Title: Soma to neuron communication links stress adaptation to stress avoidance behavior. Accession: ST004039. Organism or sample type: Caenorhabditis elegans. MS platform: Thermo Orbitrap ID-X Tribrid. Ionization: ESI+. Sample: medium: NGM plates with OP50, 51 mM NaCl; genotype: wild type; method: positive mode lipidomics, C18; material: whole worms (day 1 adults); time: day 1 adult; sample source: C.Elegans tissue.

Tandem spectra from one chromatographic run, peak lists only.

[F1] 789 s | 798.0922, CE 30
       m/z  Intensity
  184.0733        100
   86.0963          3
  124.9996          1

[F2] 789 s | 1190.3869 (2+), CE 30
       m/z  Intensity
  184.0733        100
  808.5797         24
  809.5823         23
  749.5109         20
  504.3460         18
  625.5184         17
  786.6052         12
  750.5101         12
  626.5225         10
  787.6226          9
  810.5763          9
  505.3451          7
  185.0779          6
  301.1404          5

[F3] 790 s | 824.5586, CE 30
       m/z  Intensity
  184.0732        100
  185.0766          5
  162.9558          2
  124.9999          2
  765.4789          1
  186.0773          1

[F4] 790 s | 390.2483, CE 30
       m/z  Intensity
  149.0231        100
   71.0854         21
  167.0349         19
  261.2327         18
  214.7759         15

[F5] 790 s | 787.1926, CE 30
       m/z  Intensity
  184.0733        100
  185.0766          4
   86.0963          3
  124.9996          1

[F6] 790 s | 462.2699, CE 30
       m/z  Intensity
  201.0119        100
  280.3677        100
   60.0464         99
  160.5107         98
   70.5520         94
   69.5052         85
   51.0466         81

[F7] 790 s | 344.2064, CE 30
       m/z  Intensity
  289.5634        100
  170.1220         99
   50.6759         92
  108.3278         90
   59.8949         90
  106.3996         89
  115.1726         87
  138.3073         86
   61.3445         86
   90.0037         83
   60.5725         80

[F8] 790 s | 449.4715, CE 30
       m/z  Intensity
   95.0852        100
  109.1018         99
   83.0854         75
  259.8901         62
  230.1632         60
  164.8247         57
  352.0097         53

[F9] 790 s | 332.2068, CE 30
       m/z  Intensity
  144.8274        100
  128.3047        100
   70.0736         89
  217.9457         81
   84.4136         80
   50.8202         79
  135.2424         76

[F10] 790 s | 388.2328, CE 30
       m/z  Intensity
  130.4277        100
  146.0427         93
   57.9575         90
   80.5546         90
   65.0734         88
  136.6123         79

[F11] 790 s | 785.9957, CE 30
       m/z  Intensity
  184.0733        100
   86.0962          3
  124.9996          1

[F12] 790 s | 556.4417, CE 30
       m/z  Intensity
  133.0866        100
   89.0598         81
  177.1129         59
  246.0671         49
  161.1151         49

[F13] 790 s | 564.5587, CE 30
       m/z  Intensity
  420.0635        100
   79.0390         93
  244.2278         93

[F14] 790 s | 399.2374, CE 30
       m/z  Intensity
   55.1671        100
  100.2413         92
   55.5307         87
   76.1868         86
   59.8963         79

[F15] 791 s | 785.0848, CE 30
       m/z  Intensity
  184.0732        100
   86.0966          3
  146.9816          3
  125.0000          2
  615.5361          2
  104.1066          1
  601.5071          1

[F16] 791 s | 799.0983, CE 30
       m/z  Intensity
  184.0733        100
  185.0764          4
   86.0962          3
  124.9996          2

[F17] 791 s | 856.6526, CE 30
       m/z  Intensity
  184.0728        100
  365.1294         16
  193.1160         16

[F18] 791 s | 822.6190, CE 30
       m/z  Intensity
  184.0732        100
   86.0963          4
  605.5529          2
  124.9995          2
  185.0766          1

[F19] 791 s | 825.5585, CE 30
       m/z  Intensity
  184.0732        100
  185.0766         10
  162.9554          2
  124.9993          1
  186.0768          1
  766.4752          1

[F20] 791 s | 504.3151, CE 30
       m/z  Intensity
  100.9754        100

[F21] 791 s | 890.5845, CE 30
       m/z  Intensity
  625.5153        100
  146.9823         97
  808.5822         81
  184.0737         68
  749.5012         56
  152.1165         29
  301.2816         29

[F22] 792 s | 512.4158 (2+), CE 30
       m/z  Intensity
  133.0860        100
  180.5944         50
  318.1091         47
  192.0323         45

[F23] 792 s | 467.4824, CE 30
       m/z  Intensity
  158.3885        100
  180.6002         93
  158.2682         89
  296.7715         86
   78.1907         84
   51.1481         80
   77.7798         80

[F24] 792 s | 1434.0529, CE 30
       m/z  Intensity
  589.5209        100
 1038.5393         95
  391.4817         90
  193.6101         80

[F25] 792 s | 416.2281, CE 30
       m/z  Intensity
   67.4764        100
  202.9289        100
   67.7305         96
  167.4472         88
  219.9212         88
   60.4426         82

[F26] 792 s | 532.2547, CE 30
       m/z  Intensity
   97.7138        100
  103.6675         91
  174.8990         84
   65.2243         73

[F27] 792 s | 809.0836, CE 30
       m/z  Intensity
  146.9816        100
  625.5161         56
  749.5078         27
   86.0963         23
  603.5343         23
  626.5200         23
  750.5096         11
  604.5371          9
  467.2537          5
  265.2526          4
   95.0854          3
  184.0734          3
  109.1010          2
   97.1010          2
  135.1167          2
  147.9850          2
  121.1009          2
  639.5334          2
  504.3425          2
  353.3046          2
  123.1165          2
  247.2416          1
  468.2554          1
  149.1322          1

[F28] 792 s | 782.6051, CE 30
       m/z  Intensity
  146.9816        100
  184.0732         76
  599.5018         55
  723.4963         37
  577.5181         27
   86.0962         20
  600.5159          5
  510.0622          5
  268.0927          4
  317.7346          4
  256.1516          4
  138.0436          4
  459.1258          4

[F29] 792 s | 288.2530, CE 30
       m/z  Intensity
  106.0860        100
   88.0750         58
  225.2570         51
   57.0457         46

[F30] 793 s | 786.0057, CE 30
       m/z  Intensity
  184.0733        100
   86.0962          2
  124.9996          1

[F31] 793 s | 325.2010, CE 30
       m/z  Intensity
   95.3585        100
  299.3476         96
  111.3518         95
  145.3963         90

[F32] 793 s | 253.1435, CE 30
       m/z  Intensity
   77.9089        100
   67.3548         98
   86.7611         96
  224.4345         94
   84.0368         85
   89.6565         82

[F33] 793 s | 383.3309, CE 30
       m/z  Intensity
  383.3307        100
  125.1923         24
  207.7899         23
  107.5864         23
  242.3554         20
   50.5993         20

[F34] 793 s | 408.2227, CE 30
       m/z  Intensity
  299.2051        100
   59.1695         97
   97.9095         93
  204.7355         93
  340.6835         84
   80.6872         83

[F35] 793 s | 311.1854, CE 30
       m/z  Intensity
  101.2642        100
   97.1935         91
   87.5769         85
  295.4835         85
   54.9648         84
   83.2845         81

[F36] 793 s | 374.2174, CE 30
       m/z  Intensity
  125.5335        100
   52.6757         97
   51.8143         96
  135.2140         91
  178.6202         83

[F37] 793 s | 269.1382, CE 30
       m/z  Intensity
  139.2471        100
  129.4580         99
  185.2019         97
  137.1332         96
  155.0857         93

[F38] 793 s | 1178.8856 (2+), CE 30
       m/z  Intensity
  184.0730        100
 1133.6112         16
 1848.3861         16
 1357.2163         15
  635.3062         14
  352.3865         14

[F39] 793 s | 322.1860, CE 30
       m/z  Intensity
  111.6510        100
  226.2454         87
   81.1065         87
  108.3541         81

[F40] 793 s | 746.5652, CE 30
       m/z  Intensity
  184.0741        100
  133.0860         76
  577.5229         73
   89.0593         52
  392.3886         45
  208.0405         43
  509.6788         41
  140.1608         36
